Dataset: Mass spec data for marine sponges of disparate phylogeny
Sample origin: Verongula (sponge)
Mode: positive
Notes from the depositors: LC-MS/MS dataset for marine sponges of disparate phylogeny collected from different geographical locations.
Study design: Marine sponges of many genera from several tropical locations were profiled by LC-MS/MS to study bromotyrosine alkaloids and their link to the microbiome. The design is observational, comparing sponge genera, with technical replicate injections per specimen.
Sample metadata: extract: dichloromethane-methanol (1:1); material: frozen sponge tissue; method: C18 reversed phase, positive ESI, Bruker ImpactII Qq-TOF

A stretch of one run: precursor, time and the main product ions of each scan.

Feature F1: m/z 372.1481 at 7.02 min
<masses>338.1419 258.1851 339.1453 372.1482 259.1885 370.1758 244.0625 340.1410 136.1224 93.0700 121.1008 107.0852 185.1320 213.1271 222.1003</masses>
<heights>999 450 215 97 94 65 60 55 40 39 39 37 36 35 32</heights>

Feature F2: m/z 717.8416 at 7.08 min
<masses>717.8406 715.8420 294.8787 378.9475 278.8835 292.8809 296.8769 376.9494 380.9453 405.9582 276.8852 280.8819 352.9688 226.9883 240.9722 403.9603 295.8831 407.9575 218.1041 379.9512 699.8293 224.9902 350.9700 242.9706 318.9148 377.9514 354.9668 301.2275 701.8268 269.9572 348.2731</masses>
<heights>999 606 463 407 301 206 202 189 185 128 124 105 61 52 49 49 48 47 47 47 44 40 38 38 34 32 31 29 28 28 26</heights>

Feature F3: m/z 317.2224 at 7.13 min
<masses>317.2221 164.0942 165.1012 190.1462 257.1649 300.2192 230.1411 231.1486 285.1963 192.1253 284.2245 215.1179 177.1020 151.0862 152.0939 193.1325 191.1178 179.1174 315.2428 166.1053 218.1407 206.1407 299.2118 229.1335 207.1488 258.1686 191.1498 178.1466</masses>
<heights>999 626 304 180 98 87 83 80 77 70 65 60 42 41 38 37 36 30 30 29 26 26 25 24 24 22 21 19</heights>

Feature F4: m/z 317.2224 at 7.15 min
<masses>317.2219 164.0941 165.1013 190.1461 257.1646 192.1254 300.2188 230.1411 231.1488 285.1963 215.1178 284.2243 315.2426 151.0864 193.1326 191.1177 177.1019 166.1055 152.0939 179.1174 206.1406 178.1462 299.2119 218.1410 191.1493 229.1331 258.1692 205.1334 207.1479</masses>
<heights>999 659 312 196 115 87 86 85 85 82 67 65 56 47 42 41 38 32 32 31 28 27 27 26 26 24 23 23 22</heights>

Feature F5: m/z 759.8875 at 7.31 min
<masses>759.8875 337.9571 757.8888 278.8839 335.9592 339.9553 422.9378 464.0005 276.8858 280.8818 338.9588 336.9518 420.9391 424.9357 389.9160 462.0024 420.9949 127.0500 294.8788 465.9995 395.0136 376.9314 236.9913 755.8906 448.0046 238.9882 334.9530 391.9152 387.9192 465.0031 319.8749 332.8577 418.9965 292.8816 340.9592 756.8940</masses>
<heights>999 811 618 424 364 290 229 195 192 145 105 96 95 92 92 87 77 74 65 65 46 46 44 42 40 39 38 36 36 36 34 33 31 30 30 29</heights>

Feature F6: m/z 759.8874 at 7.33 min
<masses>759.8878 337.9571 757.8893 278.8834 335.9596 339.9554 422.9377 276.8854 464.0006 280.8814 420.9391 338.9591 420.9942 336.9523 424.9357 127.0501 389.9155 462.0025 294.8785 465.9986 238.9885 395.0143 236.9907 376.9312 448.0052 332.8589 418.9947 319.8746 279.8868 755.8915 334.9512 465.0037 292.8801 423.9402 374.9343 422.9922</masses>
<heights>999 890 625 478 414 321 256 211 200 167 117 105 99 95 95 84 84 81 79 77 55 55 55 51 47 46 42 42 42 41 41 40 39 39 37 35</heights>

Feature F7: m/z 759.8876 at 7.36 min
<masses>759.8870 337.9571 757.8885 278.8835 335.9594 339.9552 422.9370 276.8854 464.0003 280.8813 336.9516 420.9392 420.9942 294.8790 424.9358 462.0029 338.9583 465.9990 389.9166 292.8799 376.9316 127.0500 238.9889 236.9908 332.8576 319.8741 374.9339 448.0050 395.0137 387.9183 418.9958 334.9509 465.0039 349.9568 755.8912 422.9920</masses>
<heights>999 946 692 462 386 308 277 212 194 170 120 116 104 97 94 88 81 76 72 71 66 65 55 55 51 48 45 44 44 44 41 40 40 38 35 34</heights>

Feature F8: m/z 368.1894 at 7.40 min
<masses>270.1850 334.1836 335.1865 271.1888 242.1540 256.1690 243.1578 366.2626 336.1832</masses>
<heights>999 934 232 196 176 96 50 43 37</heights>

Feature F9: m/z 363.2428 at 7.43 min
<masses>286.2165 363.2432 361.2509 150.0911 244.1695 270.1850 361.3579 332.2247 317.2005 258.2226 287.2200 316.1915 302.1757 344.1848 318.2044 333.1969</masses>
<heights>999 662 562 548 476 354 331 267 236 189 150 147 125 119 82 77</heights>

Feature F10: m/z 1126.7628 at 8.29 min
<masses>376.2595 751.5115 377.2628 752.5147 394.2705</masses>
<heights>999 245 236 115 36</heights>

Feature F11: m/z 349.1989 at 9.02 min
<masses>349.1988 95.0604 112.0867 315.2084</masses>
<heights>999 122 85 49</heights>

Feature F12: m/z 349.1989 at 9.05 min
<masses>349.1989 95.0606 112.0880 126.0213</masses>
<heights>999 86 57 40</heights>

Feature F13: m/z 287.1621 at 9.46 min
<masses>287.1613 285.1456</masses>
<heights>999 253</heights>

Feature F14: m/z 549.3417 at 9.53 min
<masses>287.1611 363.2683 381.2781 288.1646 285.1451 393.2774 411.2893 382.2820 364.2700 351.2672 453.2990 159.0797</masses>
<heights>999 227 219 160 127 87 84 64 62 58 43 34</heights>

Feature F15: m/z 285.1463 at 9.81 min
<masses>285.1463 161.1330</masses>
<heights>999 81</heights>

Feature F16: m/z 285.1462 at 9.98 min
<masses>285.1460</masses>
<heights>999</heights>

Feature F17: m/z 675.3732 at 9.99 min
<masses>544.2949 544.7971 422.2221 245.1540 545.2991 422.7240 413.2167 231.1382 581.2797 431.2266 545.8016 413.7173 563.2691 553.3008 263.1644 553.8044 246.1571 423.2260 213.1280 431.7284 135.1166 546.2989 217.1591 414.2208 582.2822 411.7335 564.2734</masses>
<heights>999 693 418 358 305 210 209 190 120 109 109 94 76 73 71 68 63 61 57 54 49 49 45 44 41 38 31</heights>

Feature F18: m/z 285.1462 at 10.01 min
<masses>285.1459</masses>
<heights>999</heights>

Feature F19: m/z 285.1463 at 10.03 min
<masses>285.1457</masses>
<heights>999</heights>

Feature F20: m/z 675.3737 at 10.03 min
<masses>544.2937 544.7953 422.2213 245.1533 545.2973 422.7224 231.1374 413.2162 581.2788 413.7169 431.2265 545.8000 263.1644 423.2267 553.2980 563.2668 246.1562 213.1270 411.7318 553.8010 135.1171 546.2978 431.7289 582.2822 240.0981 217.1589 414.2198 185.1318 366.1753 291.1436</masses>
<heights>999 667 433 378 280 235 197 184 120 110 110 102 82 77 76 74 68 58 57 52 51 49 49 41 40 40 37 34 34 32</heights>

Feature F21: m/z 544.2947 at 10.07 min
<masses>285.1459 303.1566 263.1638 231.1378 286.1494</masses>
<heights>999 158 106 56 39</heights>

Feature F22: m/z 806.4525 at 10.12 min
<masses>544.2950 422.2215 544.7969 413.2163 422.7235 675.3736 675.8754 545.2985 413.7184 431.2273 676.3773 423.2249 285.1465 431.7293 553.3015 414.2202 545.7991 547.3041 245.1542 553.8033 676.8775 231.1382</masses>
<heights>999 720 653 381 373 317 281 257 192 190 137 123 114 103 69 65 64 64 53 50 35 31</heights>

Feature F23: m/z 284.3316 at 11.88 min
<masses>284.3312</masses>
<heights>999</heights>

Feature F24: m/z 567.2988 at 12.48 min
<masses>567.2971 421.2397 494.2686 479.2455 422.2456</masses>
<heights>999 109 106 67 43</heights>

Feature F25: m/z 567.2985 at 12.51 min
<masses>567.2971 494.2686 421.2387 479.2450 422.2438 495.2721</masses>
<heights>999 123 102 78 48 36</heights>

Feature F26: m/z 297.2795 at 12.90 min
<masses>297.2786 270.1845 95.0860</masses>
<heights>999 255 208</heights>

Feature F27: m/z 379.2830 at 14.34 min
<masses>379.2823 363.3055 377.3223 376.3172</masses>
<heights>999 113 86 34</heights>

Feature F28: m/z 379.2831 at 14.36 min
<masses>379.2826 377.3222 363.3052</masses>
<heights>999 142 42</heights>

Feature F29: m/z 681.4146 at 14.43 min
<masses>681.4122 527.3123 603.3798 621.3954 184.0741 109.1019 528.3168</masses>
<heights>999 75 53 32 31 27 25</heights>

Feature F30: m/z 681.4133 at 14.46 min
<masses>681.4125 527.3120 184.0731 621.3881 326.1853 603.3810</masses>
<heights>999 74 59 51 45 44</heights>

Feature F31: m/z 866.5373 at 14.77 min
<masses>553.2561 204.0869 554.2604 337.9580 350.1453 335.9589 186.0769 138.0551 407.1668 126.0563</masses>
<heights>999 262 137 51 45 43 42 42 36 31</heights>

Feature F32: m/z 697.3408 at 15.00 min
<masses>637.3058 581.2432 659.2876 638.3095 393.0867 525.1808 337.0240 582.2472 639.3109 660.2908 526.1835 147.1172 394.0900 469.1173 697.3401</masses>
<heights>999 568 461 354 268 248 174 149 75 63 63 57 48 45 34</heights>

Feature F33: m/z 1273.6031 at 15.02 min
<masses>637.3054 638.3085 581.2429 1273.6018 639.3063 582.2458</masses>
<heights>999 360 123 111 79 39</heights>

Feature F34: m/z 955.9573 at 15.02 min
<masses>637.3054 638.3093 581.2433 582.2465 639.3124</masses>
<heights>999 371 265 89 73</heights>

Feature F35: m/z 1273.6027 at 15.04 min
<masses>637.3047 638.3082 581.2424 1273.6000 639.2858 582.2457</masses>
<heights>999 359 119 109 80 37</heights>

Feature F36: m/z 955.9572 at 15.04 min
<masses>637.3046 638.3085 581.2422 582.2461 639.3109</masses>
<heights>999 354 270 85 75</heights>

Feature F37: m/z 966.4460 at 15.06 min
<masses>637.3051 638.3081 659.2871 581.2422 660.2916 582.2468 966.4420 639.3119 204.0865 654.3345</masses>
<heights>999 372 353 247 114 91 73 70 62 50</heights>

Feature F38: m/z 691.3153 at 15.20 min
<masses>691.3131 115.0869 184.0737 116.0713 380.3158</masses>
<heights>999 229 55 50 35</heights>

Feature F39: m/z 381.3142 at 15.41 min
<masses>381.3106 363.3043 111.1173 251.1795 69.0705 269.1903 211.1485 364.3081 157.1010 253.1948 109.1016 271.2062 95.0857 81.0702 183.1170 223.1483 209.1327 195.1175 199.1484 213.1635 197.1331 159.1168 270.1949 252.1842 185.1330 169.1016 107.0866 171.1174 225.1625 237.1650 143.0865 121.1016 212.1517 145.1021 231.1738</masses>
<heights>999 533 519 317 230 212 145 124 124 117 110 100 94 91 85 82 77 76 76 76 69 60 60 60 58 52 52 51 48 45 44 41 41 39 39</heights>

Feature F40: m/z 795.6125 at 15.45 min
<masses>381.2979 382.3011 204.0869 184.0735 437.3031 138.0551 407.1667 186.0768 168.0663 126.0556</masses>
<heights>999 213 131 124 68 44 40 38 32 31</heights>
